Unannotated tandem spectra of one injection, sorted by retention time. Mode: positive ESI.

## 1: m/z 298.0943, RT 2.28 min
136.0618: 100,
204.9093: 19,
133.1028: 16,
119.0372: 16,
158.9319: 15,
149.0060: 15,
240.9375: 14,
143.9481: 13,
94.0378: 13,
288.8925: 13

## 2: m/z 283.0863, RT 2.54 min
136.0616: 100,
99.9864: 15,
167.0001: 15,
260.9299: 12,
151.1466: 11,
263.9088: 11,
262.9236: 11,
270.9153: 11,
256.0059: 10,
281.0982: 10

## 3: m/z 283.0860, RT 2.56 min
136.0617: 100,
137.0628: 19,
262.9333: 18,
136.9322: 15,
143.9989: 11,
263.9152: 11,
135.1194: 11,
236.9383: 10,
179.1066: 9,
269.9141: 9

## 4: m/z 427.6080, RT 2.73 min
136.0613: 100,
216.0920: 28,
112.0486: 23,
386.9977: 13,
137.0598: 13,
375.8587: 12,
332.0712: 11,
192.0740: 11,
333.0819: 9,
339.0317: 8

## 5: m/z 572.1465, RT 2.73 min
152.0569: 100,
136.0602: 20,
413.2681: 14,
376.8857: 13,
127.0475: 13,
393.3779: 13,
297.1880: 13,
487.2277: 13,
338.8375: 12,
232.0807: 12

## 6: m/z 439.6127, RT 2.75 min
136.0613: 100,
216.0867: 34,
184.0711: 32,
217.0871: 26,
351.8362: 19,
326.1083: 19,
420.7700: 19,
208.1038: 19,
137.0697: 18,
425.0754: 18

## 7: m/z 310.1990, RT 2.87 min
129.1027: 100,
199.1818: 40,
226.1585: 33,
257.1928: 31,
301.6806: 27,
213.1235: 27,
211.9542: 25,
227.1579: 24,
274.8045: 23,
200.1824: 22

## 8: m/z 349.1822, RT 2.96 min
349.1831: 100,
137.0907: 24,
123.0838: 22,
136.0720: 20,
219.0651: 19,
136.9742: 18,
169.9632: 18,
274.8507: 18,
246.9834: 18,
215.1066: 17

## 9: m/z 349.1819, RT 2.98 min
349.1818: 100,
110.0735: 14,
190.0367: 14,
101.9482: 12,
223.1546: 12,
99.0592: 11,
314.8763: 11,
98.0378: 11,
300.8544: 11,
202.8662: 10

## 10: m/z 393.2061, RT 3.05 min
393.2084: 100,
318.6549: 11,
129.1001: 9,
149.0220: 9,
281.1287: 9,
142.1014: 9,
203.0989: 9,
111.0886: 9,
326.3459: 9,
127.1261: 8

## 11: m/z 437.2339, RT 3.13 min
437.2332: 100,
353.6679: 12,
129.1016: 10,
119.0352: 10,
299.0470: 10,
363.9591: 10,
201.9914: 9,
269.1268: 9,
247.1617: 9,
301.1673: 9

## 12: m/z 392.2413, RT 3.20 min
392.2448: 100,
112.0873: 40,
172.0957: 37,
320.7143: 37,
343.7212: 34,
362.7242: 33,
298.1859: 27,
272.1654: 25,
373.9518: 25,
363.2158: 23

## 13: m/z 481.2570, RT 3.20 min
129.1008: 100,
252.0386: 79,
321.9783: 67,
325.0891: 67,
261.9345: 62,
430.7987: 62,
281.1322: 60,
440.2304: 60,
370.8525: 58,
136.0722: 57

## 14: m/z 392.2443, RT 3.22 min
392.2424: 100,
327.1985: 30,
243.1332: 25,
299.8361: 25,
177.0595: 20,
232.9277: 20,
117.1107: 18,
326.0802: 18,
228.0633: 18,
370.1937: 18

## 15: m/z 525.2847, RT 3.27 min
525.2868: 100,
161.1072: 14,
410.2797: 12,
280.9350: 11,
129.0971: 10,
215.9890: 10,
483.2077: 10,
359.3796: 10,
439.2283: 10,
220.0972: 9

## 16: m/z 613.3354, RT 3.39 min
613.3374: 100,
524.8578: 20,
548.7361: 20,
336.9096: 19,
162.0026: 18,
462.9638: 18,
134.0298: 18,
593.2532: 18,
209.0725: 18,
305.1346: 18

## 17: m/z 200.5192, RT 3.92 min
158.9710: 100,
140.9595: 43,
176.9816: 28,
122.9549: 25,
133.1007: 23,
177.0090: 21,
115.0415: 20,
157.9577: 20,
101.9496: 20,
96.9388: 19

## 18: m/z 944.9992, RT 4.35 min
616.5705: 100,
945.0045: 94,
723.8063: 92,
213.0508: 88,
397.1999: 86,
617.1093: 86,
413.4540: 81,
179.1067: 76,
283.1474: 76,
689.8564: 72

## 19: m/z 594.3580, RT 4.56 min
576.3503: 100,
558.3430: 43,
104.1082: 34,
577.3618: 30,
132.1039: 24,
594.3595: 23,
181.0778: 15,
559.3482: 12,
378.9012: 11,
428.8259: 10

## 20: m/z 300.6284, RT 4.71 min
253.1391: 100,
244.1336: 90,
117.0697: 80,
220.9692: 52,
226.1161: 52,
255.1410: 50,
215.1009: 46,
292.1425: 44,
197.1084: 43,
275.1116: 43

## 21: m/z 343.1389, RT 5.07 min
240.2319: 100,
241.2327: 21,
282.9132: 17,
248.2110: 16,
235.1316: 16,
138.0992: 16,
185.0196: 16,
335.6506: 15,
169.0952: 15,
246.9865: 15

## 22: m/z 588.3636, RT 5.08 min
184.0749: 100,
294.9728: 15,
137.0559: 13,
345.2531: 13,
239.0880: 12,
331.2755: 12,
343.1596: 12,
158.9573: 12,
318.1047: 12,
267.1262: 12

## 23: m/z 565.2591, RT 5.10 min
439.1580: 100,
440.1598: 19,
565.2654: 18,
275.0819: 16,
362.1088: 16,
319.1738: 14,
263.1338: 14,
441.1492: 14,
139.0082: 13,
362.2263: 13

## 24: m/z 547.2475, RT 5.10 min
547.2540: 100,
331.1124: 28,
358.3769: 23,
301.0845: 20,
282.1473: 19,
183.0920: 18,
99.0831: 17,
288.0851: 17,
123.0375: 16,
161.1022: 16

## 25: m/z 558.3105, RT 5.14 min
184.0732: 100,
185.0773: 25,
107.9664: 12,
541.3126: 9,
457.1754: 9,
104.1054: 7,
230.0266: 6,
97.0314: 6,
306.1539: 6,
258.1151: 6

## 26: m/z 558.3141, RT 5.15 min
184.0740: 100,
104.1062: 22,
185.0750: 20,
396.2050: 15,
133.1029: 15,
124.9962: 14,
207.1002: 13,
265.1033: 13,
231.1750: 13,
285.1972: 13

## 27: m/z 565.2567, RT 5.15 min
439.1556: 100,
441.1712: 38,
440.1590: 24,
563.3161: 9,
439.2281: 8,
127.0834: 7,
442.1828: 7,
565.2521: 7,
167.1057: 7,
341.1272: 7

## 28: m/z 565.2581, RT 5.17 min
439.1587: 100,
441.1714: 39,
440.1615: 35,
442.1801: 22,
358.1282: 10,
207.1434: 9,
411.1487: 8,
217.0374: 7,
124.0838: 7,
332.0944: 7

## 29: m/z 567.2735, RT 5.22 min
441.1759: 100,
259.0824: 43,
549.2685: 33,
358.1269: 32,
331.0952: 22,
567.2668: 22,
565.2692: 20,
442.1729: 20,
550.2664: 18,
441.2290: 17

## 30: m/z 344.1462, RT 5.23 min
228.0596: 100,
156.0362: 95,
263.1204: 90,
293.0569: 68,
147.0301: 58,
289.1500: 40,
191.0249: 32,
223.0447: 31,
344.1456: 31,
131.0035: 30

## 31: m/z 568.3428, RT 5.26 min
442.2442: 100,
443.2484: 36,
104.1054: 11,
132.1012: 11,
444.2475: 8,
331.1005: 8,
441.1704: 7,
359.1265: 5,
442.1851: 5,
549.2731: 5

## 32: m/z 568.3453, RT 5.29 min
442.2439: 100,
361.2167: 62,
443.2508: 62,
306.1550: 47,
568.3370: 42,
132.1010: 34,
307.1618: 33,
176.1206: 28,
331.0992: 27,
349.2213: 23

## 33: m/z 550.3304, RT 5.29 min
104.1059: 100,
184.0745: 63,
132.1014: 33,
164.0994: 31,
442.4757: 28,
208.9434: 26,
451.2386: 26,
353.2419: 25,
229.1948: 25,
319.1671: 25

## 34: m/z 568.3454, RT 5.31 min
306.1543: 100,
442.2441: 90,
104.1052: 52,
361.2090: 52,
132.1019: 46,
362.2340: 22,
504.6047: 20,
176.0980: 19,
252.1617: 19,
267.1295: 19

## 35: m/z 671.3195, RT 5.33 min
671.3212: 100,
229.1944: 8,
415.2529: 8,
521.2987: 7,
464.8544: 7,
197.1365: 7,
481.2674: 7,
556.0001: 7,
177.1254: 6,
293.0649: 6

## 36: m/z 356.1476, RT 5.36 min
275.1209: 100,
156.0364: 51,
293.0540: 35,
228.0582: 34,
147.0311: 30,
131.0011: 27,
356.1476: 26,
313.1490: 20,
237.0577: 20,
158.9944: 19

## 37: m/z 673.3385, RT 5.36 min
215.1788: 100,
257.1889: 83,
229.1956: 45,
121.0995: 24,
175.1489: 24,
239.1796: 23,
275.2017: 23,
229.1563: 22,
133.1024: 21,
173.1331: 21

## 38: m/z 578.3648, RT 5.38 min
578.3703: 100,
104.1065: 59,
184.0731: 53,
560.3575: 51,
132.1010: 44,
561.3696: 23,
196.0759: 18,
358.0869: 17,
235.1164: 16,
178.1080: 16

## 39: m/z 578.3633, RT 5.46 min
578.3632: 100,
560.3604: 81,
104.1062: 80,
576.3509: 76,
132.1017: 70,
184.0751: 47,
448.2110: 32,
561.3583: 20,
306.1635: 16,
105.1092: 14

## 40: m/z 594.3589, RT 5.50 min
468.2577: 100,
469.2598: 24,
104.1066: 18,
132.1028: 11,
456.2613: 8,
377.3030: 6,
508.2844: 5,
468.3236: 5,
407.3033: 5,
387.2159: 5

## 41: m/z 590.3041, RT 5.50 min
405.2986: 100,
184.0734: 85,
406.3029: 49,
468.2569: 48,
331.2610: 30,
185.0731: 26,
131.0878: 24,
289.2142: 22,
332.2587: 20,
175.1490: 19

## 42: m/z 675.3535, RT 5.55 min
259.2064: 100,
241.1954: 98,
163.0623: 51,
173.1331: 39,
175.1465: 37,
351.2511: 36,
133.1018: 36,
161.1331: 36,
171.1196: 31,
159.1148: 25

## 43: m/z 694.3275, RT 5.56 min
352.3014: 100,
456.0834: 93,
357.1506: 91,
133.0824: 90,
355.2288: 88,
279.1370: 87,
241.1937: 85,
307.2280: 85,
251.1452: 84,
266.1968: 84

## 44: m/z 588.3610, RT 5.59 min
184.0731: 100,
104.1064: 26,
588.3595: 25,
185.0795: 15,
405.2972: 13,
503.2746: 11,
504.2803: 11,
570.3537: 11,
387.2890: 10,
406.3007: 10

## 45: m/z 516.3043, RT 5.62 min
184.0740: 100,
104.1063: 61,
263.1274: 18,
375.2572: 17,
405.3367: 17,
498.2950: 16,
185.0777: 16,
295.0752: 14,
178.1361: 14,
243.1392: 14

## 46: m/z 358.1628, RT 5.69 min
156.0365: 100,
277.1381: 90,
147.0318: 81,
358.1651: 49,
237.0631: 46,
228.0603: 42,
196.1127: 40,
317.1767: 29,
219.0500: 28,
149.0255: 26

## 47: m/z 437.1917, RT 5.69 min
437.1951: 100,
250.0011: 14,
157.0009: 13,
189.0010: 12,
205.1201: 12,
358.1504: 12,
276.9396: 12,
125.0210: 12,
264.0963: 11,
221.1123: 11

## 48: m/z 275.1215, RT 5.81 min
131.0019: 100,
156.0356: 85,
149.0131: 32,
147.0294: 25,
191.0237: 25,
105.0706: 20,
98.9757: 17,
177.0061: 16,
203.0221: 16,
227.0237: 15

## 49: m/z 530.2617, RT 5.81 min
276.1308: 100,
275.1234: 36,
175.1481: 22,
285.2428: 21,
241.1982: 19,
351.2547: 18,
211.2023: 18,
451.7581: 16,
333.2396: 16,
163.1497: 14

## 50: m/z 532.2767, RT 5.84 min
104.1055: 100,
532.2697: 89,
132.1034: 57,
277.1320: 56,
320.9040: 52,
451.2506: 49,
450.0170: 47,
317.0901: 46,
399.2016: 46,
171.1224: 45

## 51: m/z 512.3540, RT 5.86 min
512.3559: 100,
104.1075: 52,
132.1023: 19,
105.1082: 9,
178.1085: 8,
121.0994: 7,
143.0828: 6,
147.1173: 6,
252.1478: 5,
107.0935: 5

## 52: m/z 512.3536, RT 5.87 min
512.3576: 100,
104.1062: 80,
133.1010: 31,
132.1022: 29,
147.1164: 27,
163.1487: 17,
259.2061: 17,
149.1322: 15,
241.1962: 14,
119.0865: 14

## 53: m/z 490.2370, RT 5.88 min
488.3559: 100,
184.0741: 32,
135.1218: 29,
194.0993: 23,
109.1026: 21,
262.0210: 21,
472.2159: 21,
107.0852: 20,
199.1543: 20,
381.0657: 20

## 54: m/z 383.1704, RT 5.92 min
302.1484: 100,
156.0379: 79,
383.1726: 47,
228.0594: 34,
259.0537: 26,
158.9945: 25,
381.1355: 20,
228.0334: 20,
315.1295: 19,
367.1992: 19

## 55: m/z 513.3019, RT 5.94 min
511.2823: 100,
104.1072: 51,
173.1301: 37,
259.2082: 36,
132.1036: 29,
181.1553: 23,
372.8395: 21,
229.0978: 21,
351.1151: 21,
95.0809: 20

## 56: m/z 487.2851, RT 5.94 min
487.2867: 100,
252.1265: 4,
261.1313: 4,
337.0519: 4,
349.0345: 4,
204.0754: 4,
482.3022: 3,
319.1520: 3,
383.6729: 3,
203.0573: 3

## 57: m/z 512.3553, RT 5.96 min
512.3553: 100,
104.1068: 48,
132.1008: 32,
105.1122: 9,
213.0797: 6,
239.0568: 5,
147.1123: 5,
350.1099: 5,
308.9144: 5,
297.0951: 5

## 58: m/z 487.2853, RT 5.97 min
487.2857: 100,
343.1337: 11,
304.8951: 8,
197.0469: 7,
366.8544: 7,
132.1038: 7,
329.1634: 7,
186.0417: 7,
235.2203: 7,
471.3131: 7

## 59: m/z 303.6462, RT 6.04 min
240.0993: 100,
212.2361: 97,
184.0759: 70,
125.0005: 67,
181.0281: 46,
180.9639: 27,
92.0604: 26,
232.0593: 26,
161.0967: 25,
103.0503: 24

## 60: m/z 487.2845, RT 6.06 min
487.2855: 100,
132.9879: 9,
375.3952: 9,
185.0185: 8,
326.0324: 8,
429.7654: 8,
208.1036: 8,
367.2004: 7,
484.9102: 7,
157.0208: 7

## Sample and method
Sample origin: Acropora yongei
Mass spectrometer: maXis
Run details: extract: 70% methanol; material: coral tissue extract; method: C18 UPLC, positive ESI, maXis Q-TOF
Study: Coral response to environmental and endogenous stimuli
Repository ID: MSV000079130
